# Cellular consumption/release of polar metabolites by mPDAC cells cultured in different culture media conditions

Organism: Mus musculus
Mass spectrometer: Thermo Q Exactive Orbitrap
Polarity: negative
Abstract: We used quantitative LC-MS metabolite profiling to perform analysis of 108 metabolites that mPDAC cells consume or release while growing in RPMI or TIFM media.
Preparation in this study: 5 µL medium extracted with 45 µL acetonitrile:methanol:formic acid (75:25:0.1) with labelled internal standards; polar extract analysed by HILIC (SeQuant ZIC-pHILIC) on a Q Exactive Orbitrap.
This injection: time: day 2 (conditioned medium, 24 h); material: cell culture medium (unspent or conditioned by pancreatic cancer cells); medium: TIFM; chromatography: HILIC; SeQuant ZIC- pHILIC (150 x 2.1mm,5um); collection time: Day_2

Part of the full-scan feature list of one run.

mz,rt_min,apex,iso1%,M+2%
142.918,6.68,2.2e4,-,-
330.072,6.70,1.2e5,-,-
152.004,6.70,1.1e5,-,-
139.020,6.70,8.9e4,-,-
334.060,6.70,7.4e4,-,-
115.004,6.70,3.2e4,-,-
130.094,6.70,2.9e4,-,-
289.058,6.70,2.8e4,-,-
91.032,6.70,2.5e4,-,-
134.974,6.70,2.1e4,-,-
212.061,6.70,2.0e4,-,-
258.923,6.72,7.6e4,-,-
384.156,6.72,4.9e4,-,-
244.034,6.72,3.5e4,-,-
124.008,6.72,2.7e4,-,-
340.050,6.72,2.2e4,-,-
140.920,6.72,2.1e4,-,-
199.002,6.74,3.3e4,-,-
253.021,6.74,3.1e4,-,-
865.187,6.74,2.2e4,-,-
85.005,6.74,2.1e4,-,-
163.989,6.74,2.0e4,-,-
116.036,6.76,1.3e5,-,-
270.067,6.76,2.8e4,-,-
157.125,6.76,2.6e4,-,-
196.049,6.76,2.2e4,-,-
128.029,6.78,8.0e4,-,-
133.015,6.78,2.5e4,-,-
662.409,6.78,2.1e4,-,-
126.906,6.80,1.5e5,-,-
330.999,6.80,5.9e4,24,-
77.015,6.80,5.5e4,-,-
288.988,6.80,3.1e4,-,-
188.907,6.80,2.3e4,-,-
113.025,6.82,5.6e4,-,-
210.933,6.82,2.9e4,-,-
290.896,6.82,2.2e4,-,-
307.087,6.82,2.0e4,-,-
408.977,6.82,2.0e4,-,-
140.084,6.84,4.7e4,-,-
399.990,6.84,3.1e4,-,-
339.203,6.84,2.8e4,-,-
175.043,6.84,2.7e4,-,-
358.041,6.86,9.7e4,-,-
91.004,6.86,9.7e4,-,-
184.970,6.86,2.8e4,-,-
377.051,6.88,4.2e4,-,-
334.954,6.88,2.3e4,-,-
153.062,6.90,5.1e4,-,-
157.052,6.90,2.2e4,-,-
278.090,6.92,7.7e4,-,-
148.039,6.92,3.1e4,-,-
310.904,6.92,3.0e4,-,-
162.079,6.92,2.3e4,-,-
145.052,6.92,2.2e4,-,-
114.020,6.92,2.1e4,-,-
396.119,6.92,2.0e4,-,-
190.054,6.94,1.6e5,-,-
186.047,6.94,8.4e4,-,-
225.066,6.94,5.3e4,-,-
191.032,6.94,3.2e4,-,-
128.031,6.96,2.0e5,-,-
140.084,6.96,5.2e4,-,-
189.078,6.96,2.9e4,-,-
114.935,6.96,2.7e4,-,-
523.378,6.96,2.3e4,-,-
320.898,6.96,2.1e4,-,-
637.927,6.98,3.9e4,-,-
299.071,6.98,3.2e4,-,-
406.956,6.98,2.5e4,-,-
358.883,6.98,2.1e4,-,-
156.068,6.98,2.0e4,-,-
423.937,7.00,4.8e4,-,-
335.905,7.00,2.9e4,-,-
115.922,7.00,2.8e4,-,-
162.961,7.00,2.4e4,-,-
351.863,7.00,2.3e4,-,-
234.923,7.00,2.3e4,-,-
329.978,7.00,2.2e4,-,-
283.107,7.02,3.6e4,-,-
662.406,7.02,2.3e4,-,-
94.985,7.04,4.0e4,-,-
159.542,7.04,2.2e4,-,-
158.062,7.04,2.2e4,-,-
160.028,7.06,1.8e5,-,-
309.017,7.06,8.1e4,-,-
115.034,7.06,4.0e4,-,-
289.096,7.06,2.6e4,-,-
156.014,7.08,1.2e5,-,-
195.053,7.08,4.8e4,-,-
340.998,7.08,2.4e4,-,-
350.364,7.08,2.3e4,-,-
309.024,7.08,2.2e4,-,-
523.369,7.08,2.1e4,-,-
224.025,7.10,1.1e5,-,-
553.749,7.10,3.5e4,-,-
159.421,7.10,2.8e4,-,-
115.983,7.10,2.5e4,-,-
256.126,7.10,2.3e4,-,-
107.017,7.10,2.0e4,-,-
76.971,7.11,9.8e4,-,-
159.481,7.11,6.4e4,-,-
131.046,7.11,3.9e4,-,-
112.024,7.11,3.4e4,-,-
159.539,7.11,2.9e4,-,-
227.131,7.11,2.6e4,-,-
137.988,7.11,2.4e4,-,-
131.011,7.11,2.2e4,-,-
328.978,7.13,1.2e5,-,-
212.019,7.13,5.6e4,-,-
128.046,7.13,5.5e4,-,-
361.970,7.13,4.3e4,-,-
255.983,7.13,2.2e4,-,-
74.221,7.13,2.1e4,-,-
245.160,7.13,2.0e4,-,-
129.033,7.15,1.5e5,-,-
258.083,7.15,9.0e4,-,-
229.042,7.15,6.7e4,-,-
190.011,7.15,4.4e4,-,-
218.006,7.15,3.5e4,-,-
457.958,7.15,2.6e4,-,-
93.008,7.15,2.6e4,-,-
328.000,7.15,2.2e4,-,-
237.872,7.15,2.0e4,-,-
267.113,7.17,1.3e5,-,-
284.079,7.17,9.1e4,-,-
228.972,7.17,7.7e4,-,-
159.483,7.17,5.8e4,-,-
265.150,7.17,3.9e4,-,-
78.919,7.17,3.7e4,-,-
157.015,7.17,3.3e4,-,-
294.401,7.17,2.8e4,-,-
232.614,7.17,2.5e4,-,-
261.093,7.17,2.3e4,-,-
165.602,7.17,2.2e4,-,-
92.471,7.17,2.0e4,-,-
85.209,7.17,2.0e4,-,-
360.117,7.17,2.0e4,-,-
150.018,7.19,1.3e5,-,-
349.128,7.19,1.2e5,-,-
227.962,7.19,1.1e5,-,-
279.062,7.19,1.0e5,-,-
232.979,7.19,5.4e4,-,-
371.124,7.19,3.3e4,-,-
115.004,7.19,3.2e4,-,-
159.542,7.19,3.1e4,-,-
142.984,7.19,2.8e4,-,-
250.041,7.19,2.6e4,-,-
134.050,7.21,1.0e5,-,-
354.145,7.21,6.2e4,-,-
753.657,7.21,3.8e4,-,-
146.693,7.21,2.8e4,-,-
223.023,7.21,2.7e4,-,-
196.912,7.21,2.7e4,-,-
205.874,7.21,2.3e4,-,-
469.738,7.21,2.2e4,-,-
152.924,7.21,2.2e4,-,-
395.751,7.21,2.1e4,-,-
88.762,7.21,2.0e4,-,-
128.042,7.23,2.2e5,-,-
133.048,7.23,2.1e5,-,-
128.043,7.23,1.9e5,-,-
128.024,7.23,1.3e5,-,-
128.050,7.23,1.3e5,-,-
128.048,7.23,7.9e4,-,-
304.008,7.23,6.2e4,-,-
133.040,7.23,5.7e4,-,-
133.068,7.23,5.5e4,-,-
91.001,7.23,4.7e4,-,-
865.165,7.23,4.0e4,-,-
523.380,7.23,3.7e4,-,-
133.067,7.23,3.7e4,-,-
123.298,7.23,3.5e4,-,-
159.423,7.23,3.4e4,-,-
113.000,7.23,3.1e4,-,-
217.036,7.23,2.9e4,-,-
168.752,7.23,2.7e4,-,-
586.762,7.23,2.5e4,-,-
903.488,7.23,2.3e4,-,-
224.230,7.23,2.1e4,-,-
133.049,7.25,1.8e5,-,-
128.022,7.25,1.3e5,-,-
297.000,7.25,1.2e5,-,-
423.932,7.25,7.5e4,-,-
133.037,7.25,6.2e4,-,-
174.042,7.25,3.2e4,-,-
753.671,7.25,3.1e4,-,-
340.996,7.25,2.6e4,-,-
216.294,7.25,2.4e4,-,-
294.401,7.25,2.3e4,-,-
74.225,7.25,2.1e4,-,-
104.413,7.25,2.1e4,-,-
97.989,7.25,2.0e4,-,-
308.019,7.27,1.2e5,19,-
288.086,7.27,1.1e5,-,-
196.024,7.27,9.9e4,-,-
201.115,7.27,7.6e4,-,-
128.058,7.27,7.0e4,-,-
128.020,7.27,6.5e4,-,-
334.956,7.27,4.0e4,-,-
130.846,7.27,2.2e4,-,-
197.527,7.27,2.2e4,-,-
85.191,7.27,2.1e4,-,-
384.998,7.29,1.1e5,23,-
201.041,7.29,5.9e4,-,-
306.016,7.29,4.4e4,-,-
141.987,7.29,3.7e4,-,-
270.891,7.29,2.7e4,-,-
121.005,7.29,2.7e4,-,-
379.981,7.31,2.4e5,21,12
133.059,7.31,1.0e5,-,-
93.009,7.31,6.1e4,-,-
256.088,7.31,5.9e4,-,-
196.905,7.35,7.5e4,-,-
79.031,7.35,4.8e4,-,-
208.030,7.35,2.4e4,-,-
137.026,7.35,2.1e4,-,-
152.979,7.37,2.9e4,-,-
108.008,7.37,2.7e4,-,-
112.987,7.39,1.2e5,-,-
361.041,7.39,8.4e4,17,-
194.097,7.39,6.5e4,-,-
163.083,7.39,4.9e4,-,-
553.748,7.39,2.5e4,-,-
193.301,7.39,2.4e4,-,-
84.991,7.41,1.4e5,-,-
80.975,7.41,3.5e4,-,-
326.911,7.41,3.4e4,-,-
150.964,7.41,3.2e4,-,-
107.017,7.41,2.8e4,-,-
256.929,7.41,2.6e4,-,-
244.961,7.41,2.6e4,-,-
118.967,7.41,2.1e4,-,-
149.048,7.43,1.9e5,-,-
88.005,7.43,1.3e5,-,-
317.998,7.43,1.3e5,-,-
320.014,7.43,9.5e4,-,-
126.021,7.43,7.3e4,-,-
151.064,7.43,7.1e4,-,-
143.917,7.43,6.7e4,-,-
131.037,7.43,4.8e4,-,-
266.080,7.43,4.7e4,-,-
190.957,7.43,4.6e4,-,-
159.060,7.43,4.5e4,-,-
114.021,7.43,2.4e4,-,-
200.954,7.43,2.0e4,-,-
119.036,7.45,1.6e5,-,-
350.864,7.45,8.8e4,30,-
323.015,7.45,6.2e4,-,-
278.932,7.45,4.8e4,-,-
128.981,7.45,3.8e4,-,-
219.965,7.45,3.5e4,-,-
220.962,7.45,3.4e4,-,-
123.990,7.45,2.7e4,-,-
94.978,7.45,2.6e4,-,-
233.976,7.45,2.4e4,-,-
242.963,7.45,2.4e4,-,-
150.043,7.45,2.4e4,-,-
395.976,7.45,2.2e4,-,-
296.943,7.45,2.2e4,-,-
404.889,7.45,2.1e4,-,-
197.105,7.47,2.5e5,-,-
313.934,7.47,9.4e4,-,-
273.885,7.47,9.2e4,-,-
102.020,7.47,5.1e4,-,-
236.955,7.47,5.0e4,-,-
136.042,7.47,4.7e4,-,-
176.004,7.47,4.1e4,-,-
243.064,7.47,3.0e4,-,-
335.905,7.47,2.8e4,-,-
189.042,7.47,2.4e4,-,-
380.909,7.47,2.2e4,-,-
254.884,7.49,1.4e5,-,-
336.901,7.49,1.0e5,28,-
258.923,7.49,6.8e4,-,-
298.959,7.49,3.9e4,-,-
124.992,7.51,1.1e5,-,-
370.872,7.51,3.6e4,-,-
137.942,7.51,3.5e4,-,-
252.095,7.51,3.2e4,-,-
332.862,7.51,2.9e4,-,-
182.059,7.51,2.5e4,-,-
274.882,7.53,6.1e4,-,-
161.068,7.53,6.0e4,-,-
127.949,7.53,5.0e4,-,-
137.988,7.53,4.4e4,-,-
288.911,7.53,2.2e4,-,-
259.078,7.55,9.5e4,16,-
277.966,7.55,5.8e4,-,-
94.978,7.55,4.6e4,-,-
173.083,7.55,4.1e4,-,-
362.061,7.55,3.4e4,-,-
115.004,7.55,3.2e4,-,-
433.045,7.55,2.9e4,-,-
179.087,7.55,2.6e4,-,-
155.948,7.55,2.4e4,-,-
485.137,7.55,2.4e4,-,-
174.956,7.57,2.1e5,-,-
252.886,7.57,1.4e5,-,-
192.913,7.57,9.2e4,-,-
411.093,7.57,9.0e4,22,-
135.946,7.57,6.8e4,-,-
215.069,7.57,5.4e4,-,-
292.894,7.57,5.3e4,-,-
414.879,7.57,4.0e4,-,-
312.902,7.57,3.0e4,-,-
428.841,7.57,2.4e4,-,-
450.984,7.57,2.1e4,-,-
338.898,7.57,2.1e4,-,-
360.891,7.57,2.1e4,-,-
310.905,7.59,1.8e5,-,-
263.146,7.59,9.8e4,-,-
233.926,7.59,7.2e4,-,-
311.904,7.59,4.0e4,-,-
85.030,7.59,3.1e4,-,-
311.954,7.59,3.0e4,-,-
290.896,7.59,2.9e4,-,-
330.864,7.59,2.6e4,-,-
261.139,7.59,2.3e4,-,-
253.886,7.59,2.3e4,-,-
865.181,7.59,2.3e4,-,-
199.956,7.59,2.1e4,-,-
340.999,7.59,2.0e4,-,-
154.949,7.61,2.2e5,-,-
199.039,7.61,1.9e5,-,-
373.006,7.61,8.2e4,-,-
270.113,7.61,4.2e4,-,-
320.898,7.61,3.8e4,-,-
192.035,7.61,2.7e4,-,-
365.990,7.61,2.4e4,-,-
166.027,7.63,1.7e5,-,-
171.068,7.63,1.7e5,-,-
336.010,7.63,3.5e4,-,-
237.952,7.63,3.3e4,-,-
185.966,7.63,2.4e4,-,-
188.418,7.63,2.4e4,-,-
103.023,7.63,2.2e4,-,-
106.004,7.63,2.2e4,-,-
127.077,7.63,2.2e4,-,-
117.050,7.63,2.0e4,-,-
128.073,7.65,1.7e5,8,-
198.956,7.65,1.2e5,-,-
75.009,7.65,4.5e4,-,-
259.132,7.65,3.9e4,-,-
292.036,7.65,2.5e4,-,-
275.938,7.65,2.2e4,-,-
162.044,7.67,1.0e5,-,-
122.969,7.67,6.6e4,-,-
241.107,7.67,4.7e4,-,-
234.923,7.67,4.7e4,-,-
212.062,7.67,3.7e4,-,-
368.017,7.67,3.1e4,-,-
121.089,7.69,2.2e5,-,-
164.985,7.69,3.2e4,-,-
195.161,7.69,2.4e4,-,-
76.971,7.71,1.9e5,-,-
283.081,7.71,2.5e4,-,-
117.070,7.71,2.4e4,-,-
151.020,7.73,1.1e5,-,-
423.967,7.73,3.3e4,-,-
297.920,7.73,2.3e4,-,-
280.071,7.75,1.0e5,-,-
228.934,7.75,4.7e4,-,-
249.105,7.75,4.7e4,-,-
250.953,7.75,3.9e4,-,-
423.961,7.75,3.1e4,-,-
157.125,7.75,2.2e4,-,-
151.022,7.77,1.3e5,-,-
325.044,7.77,5.8e4,-,-
230.954,7.77,5.2e4,-,-
334.984,7.77,2.4e4,-,-
463.205,7.77,2.2e4,-,-
159.541,7.77,2.1e4,-,-
344.070,7.77,2.0e4,-,-
213.002,7.79,6.4e4,-,-
232.952,7.79,4.1e4,-,-
256.034,7.79,4.0e4,-,-
384.961,7.79,3.8e4,-,-
118.993,7.79,3.7e4,-,-
134.974,7.79,3.2e4,-,-
244.096,7.79,3.1e4,-,-
142.918,7.79,2.5e4,-,-
553.748,7.79,2.4e4,-,-
334.157,7.79,2.3e4,-,-
145.985,7.79,2.1e4,-,-
152.025,7.81,2.2e5,-,-
285.088,7.81,4.4e4,-,-
235.010,7.81,3.7e4,-,-
290.023,7.81,3.5e4,-,-
140.920,7.81,2.5e4,-,-
420.858,7.81,2.3e4,-,-
156.044,7.81,2.1e4,-,-
499.153,7.81,2.0e4,-,-
137.988,7.83,1.5e5,-,-
389.161,7.83,6.7e4,-,-
286.914,7.83,3.7e4,-,-
358.883,7.83,3.3e4,-,-
323.033,7.83,3.2e4,-,-
637.924,7.83,2.9e4,-,-
477.221,7.83,2.6e4,-,-
